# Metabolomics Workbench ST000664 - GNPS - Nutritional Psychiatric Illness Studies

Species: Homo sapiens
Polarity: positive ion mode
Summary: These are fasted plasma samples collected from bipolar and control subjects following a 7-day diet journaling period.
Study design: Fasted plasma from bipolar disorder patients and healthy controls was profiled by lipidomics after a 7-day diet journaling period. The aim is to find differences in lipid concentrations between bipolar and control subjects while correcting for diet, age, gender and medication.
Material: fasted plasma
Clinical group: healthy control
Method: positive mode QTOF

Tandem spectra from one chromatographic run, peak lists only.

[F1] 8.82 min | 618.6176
m/z;Abund
236.245;140
250.252;1210
252.272;153
264.269;1946
268.266;253
282.284;306
368.387;176
370.348;367
371.357;224
583.569;190
588.607;159
600.604;756
601.510;171
618.615;9999

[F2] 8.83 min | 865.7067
m/z;Abund
184.074;145
671.597;300
682.645;582
682.671;252
745.518;395
780.555;319
803.486;366
805.446;141
805.495;310
805.556;508
806.645;1935
807.549;254
848.755;203
865.701;9999

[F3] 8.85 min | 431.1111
m/z;Abund
116.968;1636
195.036;7114
237.083;9999
431.113;891

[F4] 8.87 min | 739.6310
m/z;Abund
114.093;406
115.085;327
338.206;616
339.199;504
341.305;703
412.229;494
608.570;1604
679.469;674
679.499;1649
696.549;482
721.487;327
721.535;532
721.680;1174
739.625;9999

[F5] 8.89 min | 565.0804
m/z;Abund
116.969;348
195.036;2590
310.998;490
329.005;1366
353.045;347
371.054;9999
565.083;854

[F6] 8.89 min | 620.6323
m/z;Abund
266.285;2082
284.296;367
353.224;95
354.371;909
602.618;2807
603.567;144
620.630;9999

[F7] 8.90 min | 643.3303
m/z;Abund
267.269;500
268.273;370
341.304;5356
342.308;4802
606.623;601
607.563;3527
608.565;9999
609.604;926
609.970;814
610.016;335
610.183;1391
610.374;1307
610.561;856
626.577;655

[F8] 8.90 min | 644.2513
m/z;Abund
341.305;1948
342.309;3022
343.312;1476
607.568;699
608.567;4816
609.570;9999
627.581;355

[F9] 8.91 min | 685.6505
m/z;Abund
59.063;9999
60.065;1295
267.270;424
341.303;1822
342.314;1556
344.316;511
412.309;395
607.567;6691
608.571;7539
610.557;481
610.585;1328
626.579;325
650.565;331
667.622;335

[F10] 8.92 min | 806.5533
m/z;Abund
184.074;1553
405.229;417
406.235;264
430.253;136
648.591;113
745.530;166
746.533;3523
804.112;115
806.565;9999

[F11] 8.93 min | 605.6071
m/z;Abund
195.034;1308
217.018;9999
218.024;2094
271.203;334
279.112;2285
335.164;371
345.164;752
411.042;5955
412.055;4522
570.339;967
587.591;1964
605.603;3490

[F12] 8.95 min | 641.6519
m/z;Abund
341.304;2839
606.554;1091
607.564;9999
608.572;654
625.576;310
